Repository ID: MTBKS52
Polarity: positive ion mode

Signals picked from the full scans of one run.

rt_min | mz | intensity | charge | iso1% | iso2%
6.68 | 115.974 | 1.5e1 | - | - | -
6.71 | 141.963 | 3.8e1 | - | - | -
6.71 | 100.511 | 1.9e1 | - | - | -
6.75 | 112.964 | 1.4e1 | - | - | -
6.76 | 158.003 | 4.0e1 | - | - | -
6.77 | 110.023 | 2.5e1 | - | - | -
6.79 | 158.007 | 2.9e1 | - | - | -
6.81 | 154.995 | 1.7e1 | - | - | -
6.82 | 112.020 | 3.2e1 | - | - | -
6.83 | 115.967 | 1.8e1 | - | - | -
6.87 | 158.002 | 4.4e1 | - | - | -
6.87 | 169.974 | 1.5e1 | - | - | -
6.87 | 111.988 | 2.3e1 | - | - | -
6.87 | 102.018 | 1.5e1 | - | - | -
6.88 | 128.955 | 5.5e1 | - | - | -
6.91 | 159.970 | 1.4e1 | - | - | -
6.93 | 141.961 | 4.3e1 | - | - | -
6.96 | 115.973 | 1.8e1 | - | - | -
6.97 | 154.992 | 1.7e1 | - | - | -
6.99 | 600.283 | 2.8e1 | - | - | -
6.99 | 100.514 | 1.5e1 | - | - | -
7.01 | 491.102 | 1.8e1 | - | - | -
7.02 | 877.192 | 1.4e1 | - | - | -
7.03 | 141.962 | 4.3e1 | - | - | -
7.03 | 158.004 | 3.8e1 | - | - | -
7.03 | 102.021 | 1.8e1 | - | - | -
7.04 | 110.021 | 1.8e1 | - | - | -
7.04 | 112.964 | 1.7e1 | - | - | -
7.08 | 330.056 | 5.4e1 | - | - | -
7.08 | 685.062 | 3.0e1 | - | - | -
7.08 | 130.012 | 1.9e1 | - | - | -
7.09 | 110.024 | 1.4e1 | - | - | -
7.09 | 910.063 | 2.1e1 | - | - | -
7.12 | 169.976 | 1.8e1 | - | - | -
7.13 | 908.219 | 2.6e1 | - | - | -
7.15 | 307.079 | 5.3e1 | - | - | -
7.15 | 709.327 | 7.7e1 | - | - | -
7.15 | 374.276 | 7.2e1 | 1 | 17 | -
7.15 | 706.321 | 5.1e1 | 1 | 54 | -
7.15 | 328.237 | 2.2e1 | - | - | -
7.15 | 312.208 | 1.5e1 | - | - | -
7.16 | 235.163 | 8.2e1 | - | - | -
7.16 | 346.242 | 7.9e1 | - | - | -
7.16 | 277.193 | 6.0e1 | - | - | -
7.16 | 695.347 | 5.7e1 | - | - | -
7.16 | 267.062 | 5.6e1 | - | - | -
7.16 | 717.327 | 5.4e1 | - | - | -
7.16 | 133.108 | 4.8e1 | - | - | -
7.16 | 135.122 | 4.6e1 | - | - | -
7.16 | 586.383 | 3.5e1 | - | - | -
7.16 | 693.324 | 2.4e1 | - | - | -
7.16 | 229.184 | 1.9e1 | - | - | -
7.16 | 147.120 | 1.7e1 | - | - | -
7.17 | 196.140 | 7.0e1 | - | - | -
7.17 | 360.260 | 6.4e1 | - | - | -
7.17 | 133.104 | 5.2e1 | - | - | -
7.17 | 387.133 | 4.4e1 | - | - | -
7.17 | 424.140 | 3.7e1 | - | - | -
7.17 | 386.132 | 2.5e1 | - | - | -
7.17 | 722.316 | 1.7e1 | - | - | -
7.18 | 281.089 | 2.4e1 | - | - | -
7.19 | 557.129 | 8.4e1 | - | - | -
7.19 | 558.139 | 2.3e1 | - | - | -
7.20 | 158.008 | 2.3e1 | - | - | -
7.21 | 519.099 | 1.4e1 | - | - | -
7.25 | 661.237 | 3.8e1 | - | - | -
7.26 | 186.958 | 4.1e1 | - | - | -
7.26 | 113.969 | 6.1e1 | - | - | -
7.26 | 110.023 | 2.6e1 | - | - | -
7.27 | 130.970 | 6.4e1 | - | - | -
7.30 | 659.087 | 4.8e1 | - | - | -
7.31 | 169.979 | 2.0e1 | - | - | -
7.31 | 128.956 | 5.7e1 | - | - | -
7.32 | 158.004 | 3.6e1 | - | - | -
7.36 | 154.994 | 1.7e1 | - | - | -
7.37 | 226.178 | 4.4e1 | - | - | -
7.38 | 186.957 | 4.6e1 | - | - | -
7.39 | 112.020 | 3.7e1 | - | - | -
7.39 | 331.074 | 2.2e1 | - | - | -
7.39 | 139.987 | 1.5e1 | - | - | -
7.41 | 474.107 | 1.4e1 | - | - | -
7.44 | 130.014 | 1.7e1 | - | - | -
7.45 | 141.963 | 4.8e1 | - | - | -
7.45 | 100.513 | 1.5e1 | - | - | -
7.48 | 113.968 | 5.5e1 | - | - | -
7.48 | 821.126 | 2.0e1 | - | - | -
7.48 | 128.953 | 4.9e1 | - | - | -
7.48 | 186.960 | 4.0e1 | - | - | -
7.50 | 102.018 | 1.7e1 | - | - | -
7.51 | 238.060 | 3.3e1 | - | - | -
7.52 | 110.021 | 2.2e1 | - | - | -
7.53 | 186.954 | 3.2e1 | - | - | -
7.53 | 323.071 | 4.9e1 | - | - | -
7.55 | 612.257 | 4.2e1 | - | - | -
7.55 | 613.258 | 3.5e1 | - | - | -
7.55 | 158.001 | 2.5e1 | - | - | -
7.57 | 308.083 | 3.4e1 | - | - | -
7.58 | 426.156 | 3.6e1 | - | - | -
7.58 | 557.113 | 3.4e1 | - | - | -
7.58 | 356.038 | 1.8e1 | - | - | -
7.58 | 160.118 | 1.5e1 | - | - | -
7.59 | 1097.461 | 7.7e1 | 1 | 86 | -
7.59 | 133.103 | 6.8e1 | - | - | -
7.59 | 267.058 | 5.9e1 | - | - | -
7.59 | 721.347 | 5.7e1 | - | - | -
7.59 | 710.347 | 4.4e1 | - | - | -
7.59 | 301.239 | 3.2e1 | - | - | -
7.59 | 736.320 | 2.5e1 | - | - | -
7.59 | 365.176 | 2.2e1 | - | - | -
7.59 | 111.084 | 2.0e1 | - | - | -
7.59 | 330.246 | 1.7e1 | - | - | -
7.59 | 607.413 | 7.3e1 | 1 | 46 | -
7.59 | 135.119 | 6.5e1 | - | - | -
7.59 | 167.143 | 5.6e1 | - | - | -
7.59 | 1044.556 | 5.5e1 | 1 | 89 | -
7.59 | 389.146 | 5.1e1 | - | - | -
7.59 | 151.112 | 4.9e1 | - | - | -
7.59 | 699.383 | 4.7e1 | - | - | -
7.59 | 596.255 | 4.5e1 | - | - | -
7.59 | 150.136 | 4.1e1 | - | - | -
7.59 | 1069.524 | 2.6e1 | - | - | -
7.59 | 1102.466 | 2.3e1 | - | - | -
7.59 | 283.103 | 2.3e1 | - | - | -
7.59 | 662.436 | 2.0e1 | - | - | -
7.60 | 376.288 | 6.3e1 | 1 | 32 | -
7.60 | 362.274 | 6.3e1 | - | - | -
7.60 | 171.102 | 4.6e1 | - | - | -
7.60 | 1100.466 | 4.6e1 | - | - | -
7.60 | 150.142 | 3.2e1 | - | - | -
7.60 | 696.340 | 3.1e1 | - | - | -
7.60 | 125.099 | 2.5e1 | - | - | -
7.60 | 131.087 | 2.0e1 | - | - | -
7.61 | 481.285 | 4.2e1 | - | - | -
7.61 | 257.220 | 3.2e1 | - | - | -
7.63 | 612.252 | 4.8e1 | - | - | -
7.64 | 130.011 | 1.5e1 | - | - | -
7.66 | 599.288 | 4.0e1 | - | - | -
7.69 | 137.135 | 6.6e1 | - | - | -
7.69 | 310.080 | 3.7e1 | - | - | -
7.69 | 486.209 | 3.2e1 | - | - | -
7.69 | 467.248 | 2.6e1 | - | - | -
7.69 | 272.075 | 2.1e1 | - | - | -
7.69 | 107.090 | 1.9e1 | - | - | -
7.70 | 162.138 | 8.3e1 | - | - | -
7.70 | 119.090 | 7.4e1 | - | - | -
7.70 | 237.139 | 5.2e1 | - | - | -
7.70 | 273.073 | 4.3e1 | - | - | -
7.70 | 749.254 | 4.3e1 | - | - | -
7.70 | 121.104 | 3.5e1 | - | - | -
7.70 | 270.083 | 3.1e1 | - | - | -
7.70 | 105.076 | 3.0e1 | - | - | -
7.70 | 754.253 | 2.0e1 | - | - | -
7.70 | 237.144 | 6.1e1 | - | - | -
7.70 | 750.242 | 3.2e1 | - | - | -
7.70 | 215.156 | 1.6e1 | - | - | -
7.75 | 100.513 | 1.8e1 | - | - | -
7.75 | 141.962 | 5.1e1 | - | - | -
7.75 | 111.992 | 2.6e1 | - | - | -
7.75 | 115.969 | 1.7e1 | - | - | -
7.76 | 102.021 | 1.9e1 | - | - | -
7.77 | 113.968 | 6.3e1 | - | - | -
7.77 | 186.956 | 4.6e1 | - | - | -
7.80 | 158.001 | 2.9e1 | - | - | -
7.80 | 169.981 | 1.9e1 | - | - | -
7.81 | 112.020 | 3.2e1 | - | - | -
7.81 | 110.019 | 2.0e1 | - | - | -
7.81 | 112.960 | 1.4e1 | - | - | -
7.81 | 179.146 | 1.7e1 | - | - | -
7.82 | 102.017 | 1.9e1 | - | - | -
7.82 | 139.988 | 1.6e1 | - | - | -
7.83 | 114.974 | 1.7e1 | - | - | -
7.84 | 128.956 | 5.0e1 | - | - | -
7.84 | 853.134 | 1.6e1 | - | - | -
7.86 | 169.977 | 1.7e1 | - | - | -
7.86 | 111.523 | 1.6e1 | - | - | -
7.87 | 156.971 | 1.5e1 | - | - | -
7.90 | 186.958 | 4.1e1 | - | - | -
7.90 | 130.016 | 1.7e1 | - | - | -
7.92 | 680.214 | 2.9e1 | - | - | -
7.92 | 679.218 | 1.7e1 | - | - | -
7.93 | 257.222 | 5.6e1 | - | - | -
7.94 | 602.307 | 4.5e1 | - | - | -
7.94 | 111.985 | 2.6e1 | - | - | -
7.94 | 513.254 | 2.5e1 | - | - | -
7.94 | 532.260 | 2.2e1 | - | - | -
7.95 | 607.271 | 7.3e1 | - | - | -
7.95 | 283.231 | 4.4e1 | - | - | -
7.95 | 505.246 | 2.3e1 | - | - | -
7.96 | 130.970 | 6.0e1 | - | - | -
7.96 | 568.272 | 5.4e1 | - | - | -
7.96 | 302.244 | 3.2e1 | - | - | -
7.96 | 115.974 | 1.6e1 | - | - | -
7.97 | 158.004 | 3.5e1 | - | - | -
7.97 | 485.265 | 3.1e1 | - | - | -
7.97 | 529.240 | 1.8e1 | - | - | -
7.97 | 130.010 | 1.6e1 | - | - | -
7.97 | 608.258 | 2.5e1 | - | - | -
7.98 | 299.229 | 2.5e1 | - | - | -
7.99 | 112.963 | 1.4e1 | - | - | -
8.02 | 159.963 | 1.4e1 | - | - | -
